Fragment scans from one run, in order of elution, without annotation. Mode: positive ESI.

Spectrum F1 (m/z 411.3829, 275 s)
[67.058, 8]
[109.102, 39]
[127.113, 8]
[149.024, 3]
[195.040, 2]
[217.018, 100]
[267.273, 6]
[393.368, 6]
[411.385, 35]

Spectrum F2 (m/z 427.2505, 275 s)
[119.000, 2]
[164.982, 18]
[179.002, 26]
[179.012, 8]
[217.012, 3]
[232.993, 7]
[247.067, 7]
[427.253, 100]

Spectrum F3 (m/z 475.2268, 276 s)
[147.020, 11]
[148.026, 5]
[149.021, 8]
[229.003, 6]
[231.006, 6]
[305.030, 4]
[363.097, 10]
[418.163, 36]
[419.165, 100]
[475.228, 62]

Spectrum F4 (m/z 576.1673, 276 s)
[265.096, 4]
[299.040, 4]
[315.054, 7]
[463.029, 5]
[463.053, 51]
[479.083, 100]
[520.107, 86]
[520.152, 5]
[535.133, 16]
[576.168, 84]

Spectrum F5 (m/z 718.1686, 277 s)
[184.075, 17]
[263.182, 2]
[662.106, 93]
[662.132, 6]
[718.164, 100]

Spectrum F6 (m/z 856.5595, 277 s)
[59.062, 3]
[184.073, 3]
[796.498, 2]
[815.446, 10]
[856.569, 100]

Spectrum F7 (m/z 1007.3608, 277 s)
[315.056, 1]
[479.080, 4]
[895.235, 32]
[951.295, 20]
[1007.356, 100]

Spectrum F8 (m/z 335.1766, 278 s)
[57.076, 4]
[110.114, 6]
[149.025, 11]
[223.056, 9]
[232.982, 4]
[233.980, 35]
[243.171, 25]
[256.964, 23]
[335.180, 100]

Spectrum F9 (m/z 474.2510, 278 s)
[147.020, 8]
[147.114, 4]
[148.024, 5]
[228.999, 4]
[306.037, 4]
[361.190, 3]
[362.097, 6]
[362.198, 4]
[417.157, 24]
[418.163, 100]

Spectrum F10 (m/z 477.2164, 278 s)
[195.046, 5]
[215.145, 8]
[223.056, 15]
[271.207, 20]
[279.115, 27]
[305.033, 11]
[335.176, 45]
[361.096, 46]
[417.156, 100]
[477.210, 9]

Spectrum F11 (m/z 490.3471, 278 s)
[305.132, 21]
[361.196, 88]
[417.247, 11]
[417.256, 30]
[417.277, 5]
[473.292, 11]
[473.316, 100]

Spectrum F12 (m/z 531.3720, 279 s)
[59.062, 12]
[59.071, 8]
[195.033, 3]
[531.376, 100]

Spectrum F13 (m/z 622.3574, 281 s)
[223.052, 22]
[279.115, 21]
[280.119, 18]
[336.182, 21]
[453.124, 23]
[454.128, 35]
[509.186, 46]
[510.190, 100]
[565.249, 16]
[566.252, 67]

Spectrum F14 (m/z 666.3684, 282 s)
[335.177, 3]
[433.157, 3]
[453.124, 4]
[509.184, 13]
[565.248, 8]
[621.310, 100]
[666.368, 92]

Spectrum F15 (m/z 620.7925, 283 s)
[215.142, 7]
[223.052, 14]
[271.205, 15]
[279.115, 19]
[335.179, 27]
[397.060, 7]
[433.155, 11]
[453.121, 37]
[509.186, 100]
[565.247, 92]

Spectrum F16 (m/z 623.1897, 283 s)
[223.052, 18]
[224.056, 15]
[279.114, 14]
[336.181, 14]
[454.127, 25]
[455.130, 23]
[510.190, 67]
[511.192, 100]
[566.250, 33]
[567.255, 81]

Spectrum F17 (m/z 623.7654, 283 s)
[223.052, 20]
[224.055, 16]
[280.119, 14]
[434.158, 11]
[454.127, 21]
[455.129, 27]
[510.190, 48]
[511.192, 100]
[566.251, 13]
[567.256, 72]

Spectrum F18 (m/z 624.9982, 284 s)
[273.211, 19]
[280.131, 16]
[436.160, 16]
[455.124, 23]
[511.198, 55]
[512.191, 100]
[565.236, 32]
[565.259, 60]
[567.251, 15]
[568.256, 37]

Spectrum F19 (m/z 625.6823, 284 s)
[279.112, 10]
[281.128, 13]
[453.124, 12]
[456.129, 11]
[509.182, 39]
[512.195, 36]
[513.194, 48]
[565.247, 100]
[568.250, 14]
[569.254, 29]

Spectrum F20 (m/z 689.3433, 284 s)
[69.049, 19]
[184.072, 3]
[399.062, 3]
[512.185, 3]
[621.303, 5]
[629.330, 4]
[687.154, 4]
[689.347, 100]

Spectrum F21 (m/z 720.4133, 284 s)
[100.113, 11]
[184.072, 11]
[185.075, 3]
[621.311, 13]
[644.287, 1]
[660.268, 7]
[678.286, 3]
[702.553, 2]
[718.078, 1]
[720.417, 100]

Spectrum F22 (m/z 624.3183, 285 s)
[224.054, 2]
[281.120, 2]
[455.130, 5]
[456.131, 5]
[510.190, 3]
[511.191, 12]
[512.193, 18]
[567.255, 5]
[568.258, 15]
[624.320, 100]

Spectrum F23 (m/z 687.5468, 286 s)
[184.073, 37]
[625.320, 4]
[627.318, 100]
[645.322, 19]
[646.301, 37]
[687.542, 67]

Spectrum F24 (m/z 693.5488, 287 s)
[184.073, 34]
[185.076, 4]
[186.081, 2]
[279.110, 2]
[353.184, 3]
[509.184, 3]
[517.474, 1]
[621.314, 14]
[691.336, 1]
[693.551, 100]

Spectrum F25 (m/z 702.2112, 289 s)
[281.050, 7]
[341.020, 32]
[355.069, 46]
[371.104, 53]
[429.091, 29]
[429.104, 6]
[445.123, 41]
[643.283, 10]
[667.178, 17]
[702.215, 100]

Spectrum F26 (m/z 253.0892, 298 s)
[59.064, 44]
[88.937, 3]
[114.954, 3]
[116.969, 86]
[134.980, 7]
[152.990, 4]
[195.036, 100]
[253.089, 9]

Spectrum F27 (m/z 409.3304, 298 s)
[57.078, 55]
[151.079, 100]
[163.074, 41]
[165.091, 42]
[177.091, 61]
[179.104, 50]
[191.107, 29]
[195.038, 84]
[209.117, 46]
[391.346, 42]

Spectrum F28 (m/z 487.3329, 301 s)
[232.981, 16]
[319.130, 11]
[324.905, 28]
[375.212, 22]
[427.013, 100]
[428.379, 17]
[431.264, 17]
[445.017, 13]
[445.384, 18]
[487.334, 14]

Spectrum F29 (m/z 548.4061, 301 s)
[116.968, 5]
[195.036, 100]
[428.018, 11]
[548.405, 52]

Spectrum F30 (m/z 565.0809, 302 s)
[116.968, 3]
[195.036, 25]
[268.952, 3]
[310.999, 5]
[329.007, 12]
[353.043, 2]
[371.054, 100]
[565.085, 9]

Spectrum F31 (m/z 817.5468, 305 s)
[219.174, 22]
[470.230, 10]
[526.303, 14]
[576.268, 28]
[632.332, 25]
[688.399, 80]
[713.497, 14]
[744.444, 13]
[800.527, 14]
[817.551, 100]

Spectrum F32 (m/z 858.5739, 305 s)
[59.074, 1]
[184.074, 6]
[219.178, 2]
[516.479, 2]
[675.565, 2]
[728.480, 2]
[798.478, 7]
[812.512, 1]
[855.867, 2]
[858.583, 100]

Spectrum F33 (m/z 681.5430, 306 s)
[433.152, 4]
[474.469, 9]
[498.482, 29]
[509.182, 14]
[565.248, 12]
[621.310, 46]
[621.344, 4]
[622.476, 43]
[639.310, 4]
[681.551, 100]

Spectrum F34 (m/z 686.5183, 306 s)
[184.075, 24]
[440.788, 9]
[474.467, 10]
[492.487, 11]
[498.475, 5]
[620.419, 8]
[638.426, 8]
[638.458, 11]
[675.524, 17]
[686.525, 100]

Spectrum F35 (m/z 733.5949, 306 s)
[184.073, 37]
[675.543, 100]
[733.591, 18]

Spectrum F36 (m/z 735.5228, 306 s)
[184.070, 13]
[624.422, 6]
[638.458, 22]
[676.472, 13]
[676.551, 13]
[677.541, 9]
[677.561, 19]
[697.531, 37]
[705.510, 20]
[735.527, 100]

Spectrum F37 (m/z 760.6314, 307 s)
[71.080, 1]
[86.099, 7]
[166.060, 1]
[184.074, 30]
[184.107, 1]
[198.092, 3]
[689.552, 6]
[700.528, 2]
[701.459, 6]
[760.628, 100]

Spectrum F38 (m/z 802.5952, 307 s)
[184.073, 78]
[185.080, 6]
[277.179, 6]
[590.456, 14]
[608.461, 52]
[638.443, 18]
[697.521, 15]
[773.529, 12]
[784.584, 100]
[785.472, 10]

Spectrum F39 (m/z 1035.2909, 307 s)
[514.453, 3]
[638.449, 29]
[639.445, 11]
[639.492, 4]
[694.507, 7]
[697.521, 100]
[697.556, 6]
[698.526, 68]
[1031.792, 5]
[1035.296, 83]

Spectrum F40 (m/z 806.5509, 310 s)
[184.073, 24]
[550.349, 2]
[660.459, 2]
[661.467, 34]
[689.466, 2]
[690.469, 4]
[693.456, 2]
[706.464, 2]
[760.548, 2]
[806.556, 100]

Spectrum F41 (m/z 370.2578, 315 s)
[86.102, 4]
[136.929, 7]
[162.947, 32]
[184.072, 13]
[222.014, 5]
[222.035, 6]
[262.256, 23]
[340.747, 6]
[361.259, 30]
[370.259, 100]

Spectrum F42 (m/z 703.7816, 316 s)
[125.000, 3]
[184.074, 100]
[185.077, 36]
[186.078, 16]
[685.555, 4]
[701.342, 3]

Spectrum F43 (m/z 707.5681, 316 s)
[125.002, 1]
[184.073, 13]
[185.080, 2]
[186.078, 2]
[494.490, 4]
[518.495, 2]
[524.498, 9]
[524.523, 2]
[648.495, 23]
[707.565, 100]

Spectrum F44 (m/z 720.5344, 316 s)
[184.073, 4]
[262.251, 2]
[280.260, 2]
[461.786, 3]
[500.483, 11]
[518.493, 11]
[680.434, 5]
[690.994, 8]
[718.237, 2]
[720.532, 100]

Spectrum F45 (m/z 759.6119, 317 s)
[184.073, 30]
[701.558, 100]

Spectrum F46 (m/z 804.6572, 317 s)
[104.108, 5]
[184.073, 12]
[185.076, 2]
[444.215, 1]
[720.537, 5]
[724.545, 2]
[745.473, 3]
[786.651, 2]
[799.518, 2]
[804.660, 100]

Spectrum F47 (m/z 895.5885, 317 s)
[184.074, 24]
[701.558, 100]
[895.586, 20]

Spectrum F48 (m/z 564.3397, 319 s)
[195.036, 9]
[219.174, 69]
[260.165, 24]
[346.177, 47]
[346.198, 3]
[356.972, 6]
[370.261, 3]
[371.052, 7]
[467.272, 47]
[564.345, 100]

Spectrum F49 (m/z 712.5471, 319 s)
[184.072, 2]
[500.492, 3]
[518.491, 1]
[528.477, 2]
[529.391, 1]
[529.479, 16]
[540.481, 2]
[653.474, 21]
[701.550, 2]
[712.544, 100]

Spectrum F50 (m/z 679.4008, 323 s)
[59.064, 11]
[59.077, 3]
[125.001, 1]
[184.073, 22]
[184.094, 1]
[185.078, 6]
[485.349, 4]
[619.172, 5]
[679.391, 100]

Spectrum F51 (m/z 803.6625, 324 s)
[146.982, 2]
[184.073, 30]
[185.075, 2]
[598.492, 1]
[619.481, 4]
[620.467, 14]
[743.457, 3]
[744.460, 19]
[801.017, 4]
[803.662, 100]

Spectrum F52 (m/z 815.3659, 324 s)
[195.036, 79]
[219.178, 11]
[362.176, 8]
[427.015, 17]
[445.024, 7]
[603.034, 50]
[603.078, 10]
[621.042, 56]
[797.041, 6]
[815.364, 100]

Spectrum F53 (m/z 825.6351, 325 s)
[184.074, 24]
[470.233, 7]
[642.564, 4]
[642.586, 5]
[706.433, 5]
[765.501, 12]
[766.514, 4]
[766.564, 18]
[767.543, 29]
[825.637, 100]

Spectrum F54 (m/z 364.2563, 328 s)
[162.945, 29]
[196.040, 6]
[222.020, 3]
[250.276, 10]
[263.144, 3]
[355.252, 26]
[364.258, 100]

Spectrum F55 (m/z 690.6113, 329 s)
[125.001, 3]
[184.074, 100]
[185.077, 21]
[672.552, 4]
[688.379, 3]

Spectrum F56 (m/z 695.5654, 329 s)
[184.076, 6]
[185.079, 3]
[186.079, 2]
[482.497, 5]
[488.473, 2]
[506.498, 4]
[512.501, 14]
[580.542, 21]
[636.495, 30]
[695.567, 100]

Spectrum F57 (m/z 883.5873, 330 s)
[184.073, 22]
[689.562, 100]
[883.589, 19]

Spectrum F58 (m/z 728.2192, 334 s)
[125.001, 3]
[184.075, 100]
[185.078, 9]

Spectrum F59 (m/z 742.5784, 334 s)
[184.074, 98]
[558.487, 9]
[559.486, 57]
[682.484, 12]
[683.482, 100]
[740.232, 4]

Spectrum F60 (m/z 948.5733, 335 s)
[184.073, 12]
[754.539, 100]
[948.570, 27]

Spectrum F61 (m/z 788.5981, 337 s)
[184.074, 20]
[594.485, 7]
[605.511, 4]
[730.539, 100]

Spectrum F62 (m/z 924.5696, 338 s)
[184.073, 12]
[730.537, 100]
[924.566, 28]

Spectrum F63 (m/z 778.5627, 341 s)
[146.982, 10]
[184.074, 6]
[573.489, 18]
[595.469, 80]
[719.461, 100]
[776.058, 5]

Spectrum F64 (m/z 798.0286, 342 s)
[124.998, 2]
[184.074, 100]
[597.475, 4]
[768.027, 9]
[779.552, 11]
[780.546, 44]
[798.019, 18]

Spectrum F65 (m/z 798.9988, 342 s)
[184.074, 41]
[217.018, 8]
[219.172, 24]
[411.057, 100]

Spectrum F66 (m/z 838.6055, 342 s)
[184.073, 14]
[578.524, 5]
[780.551, 100]
[838.603, 15]

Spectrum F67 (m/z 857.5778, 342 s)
[184.073, 12]
[185.073, 2]
[186.079, 3]
[603.264, 7]
[674.559, 6]
[813.520, 3]
[857.578, 100]

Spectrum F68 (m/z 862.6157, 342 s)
[184.074, 13]
[264.266, 3]
[520.506, 3]
[802.523, 4]
[804.553, 100]
[844.633, 3]
[862.615, 19]

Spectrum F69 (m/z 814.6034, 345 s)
[184.073, 15]
[631.470, 8]
[755.466, 11]
[756.553, 100]
[781.560, 2]
[814.612, 10]

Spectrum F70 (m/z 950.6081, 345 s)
[184.072, 13]
[756.553, 100]

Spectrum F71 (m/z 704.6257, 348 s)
[86.099, 3]
[125.001, 7]
[184.074, 100]
[185.076, 38]
[686.568, 9]
[702.342, 6]

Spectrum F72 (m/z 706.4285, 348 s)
[125.001, 7]
[184.073, 100]
[185.076, 41]
[186.078, 25]
[187.081, 3]
[704.577, 10]

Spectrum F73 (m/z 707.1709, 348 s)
[86.097, 8]
[124.998, 3]
[184.073, 100]
[185.078, 37]
[186.078, 30]
[187.079, 4]
[187.092, 4]
[704.342, 4]
[704.595, 5]

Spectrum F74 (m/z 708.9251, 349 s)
[86.103, 7]
[184.051, 10]
[184.075, 100]
[185.077, 79]
[186.078, 78]
[186.098, 8]
[187.082, 45]
[188.082, 26]
[189.090, 10]
[649.498, 24]

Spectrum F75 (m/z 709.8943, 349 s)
[184.077, 4]
[185.075, 7]
[186.091, 4]
[187.079, 3]
[496.508, 19]
[526.484, 6]
[526.513, 49]
[650.508, 100]
[707.370, 6]
[707.417, 9]

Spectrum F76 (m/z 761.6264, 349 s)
[184.073, 30]
[703.571, 100]
[761.626, 11]

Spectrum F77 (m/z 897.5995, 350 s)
[184.073, 24]
[703.575, 100]
[897.601, 16]

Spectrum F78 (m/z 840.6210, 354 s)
[184.074, 16]
[782.568, 100]
[840.609, 29]

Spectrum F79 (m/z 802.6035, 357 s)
[184.074, 33]
[219.175, 5]
[220.181, 3]
[597.485, 4]
[603.533, 2]
[619.469, 31]
[743.461, 36]
[744.555, 100]
[794.572, 4]
[799.998, 2]

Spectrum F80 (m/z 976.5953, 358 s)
[184.073, 12]
[782.567, 100]
[976.593, 21]

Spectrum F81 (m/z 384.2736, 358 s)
[86.099, 2]
[118.923, 4]
[162.947, 32]
[184.075, 4]
[222.019, 5]
[262.253, 13]
[264.272, 2]
[266.173, 2]
[375.269, 25]
[384.274, 100]

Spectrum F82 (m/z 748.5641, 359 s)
[184.073, 2]
[308.295, 2]
[475.806, 2]
[528.515, 11]
[546.525, 11]
[678.451, 1]
[708.466, 4]
[719.030, 9]
[746.190, 1]
[748.566, 100]

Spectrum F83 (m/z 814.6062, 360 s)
[86.099, 5]
[184.074, 73]
[621.491, 8]
[628.533, 5]
[631.518, 5]
[673.522, 20]
[745.488, 5]
[756.552, 100]
[771.501, 5]
[804.554, 5]

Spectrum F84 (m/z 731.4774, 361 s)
[125.002, 4]
[184.074, 100]
[185.077, 25]
[186.077, 8]
[713.590, 7]

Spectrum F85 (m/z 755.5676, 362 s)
[146.982, 6]
[184.073, 100]
[549.481, 5]
[550.496, 7]
[571.465, 3]
[572.477, 25]
[695.451, 6]
[696.463, 40]
[737.592, 3]
[753.201, 6]

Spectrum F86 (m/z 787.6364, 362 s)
[184.073, 100]
[184.085, 29]
[185.074, 12]
[529.525, 28]
[547.530, 21]
[728.470, 58]
[729.595, 66]
[787.639, 69]

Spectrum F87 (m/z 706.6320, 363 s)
[125.001, 3]
[184.074, 100]
[185.077, 17]

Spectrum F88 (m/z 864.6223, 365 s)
[184.074, 14]
[522.523, 4]
[540.538, 5]
[806.567, 100]
[864.623, 12]

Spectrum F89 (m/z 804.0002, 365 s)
[86.100, 2]
[125.000, 4]
[184.074, 100]
[185.077, 14]
[743.619, 10]
[782.570, 3]
[783.559, 5]
[783.577, 10]
[801.029, 7]

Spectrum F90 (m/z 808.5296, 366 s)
[125.001, 4]
[184.074, 100]
[185.077, 31]
[186.078, 11]
[806.005, 9]

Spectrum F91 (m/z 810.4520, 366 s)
[124.999, 7]
[184.073, 100]
[185.077, 39]
[186.079, 26]
[807.013, 6]
[808.011, 5]
[808.091, 3]
[808.583, 10]

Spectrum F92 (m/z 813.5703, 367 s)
[184.075, 100]
[185.070, 10]
[214.082, 37]
[478.327, 69]
[526.334, 17]
[550.332, 45]
[599.513, 9]
[624.477, 6]
[685.417, 60]
[754.489, 40]

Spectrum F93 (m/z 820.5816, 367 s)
[86.097, 3]
[125.002, 2]
[162.952, 1]
[184.074, 19]
[198.088, 3]
[761.464, 7]
[820.579, 100]

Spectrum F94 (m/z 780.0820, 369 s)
[125.002, 15]
[166.064, 2]
[184.075, 100]
[185.076, 3]
[185.820, 2]
[496.341, 2]
[758.565, 61]
[759.573, 39]
[760.566, 11]
[778.065, 3]

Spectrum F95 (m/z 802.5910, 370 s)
[125.000, 10]
[166.061, 3]
[184.074, 60]
[184.855, 4]
[419.254, 3]
[478.329, 3]
[496.338, 6]
[526.324, 5]
[782.565, 49]
[802.590, 100]

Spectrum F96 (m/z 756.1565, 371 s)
[125.005, 4]
[184.073, 100]

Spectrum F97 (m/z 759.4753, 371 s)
[86.099, 3]
[125.001, 7]
[184.074, 100]
[185.076, 29]
[757.166, 9]

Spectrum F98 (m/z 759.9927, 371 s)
[86.099, 3]
[125.001, 6]
[184.075, 100]
[185.077, 23]
[757.162, 5]

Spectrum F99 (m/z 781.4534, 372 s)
[146.984, 8]
[184.074, 100]
[575.504, 6]
[597.485, 5]
[597.503, 4]
[598.490, 34]
[721.464, 8]
[721.491, 7]
[722.481, 39]
[722.522, 15]

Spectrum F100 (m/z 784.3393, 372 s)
[125.000, 5]
[184.074, 100]
[185.077, 23]
[186.079, 5]

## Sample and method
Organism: Homo sapiens
Sample: material: plasma; method: QTOF positive mode
Project: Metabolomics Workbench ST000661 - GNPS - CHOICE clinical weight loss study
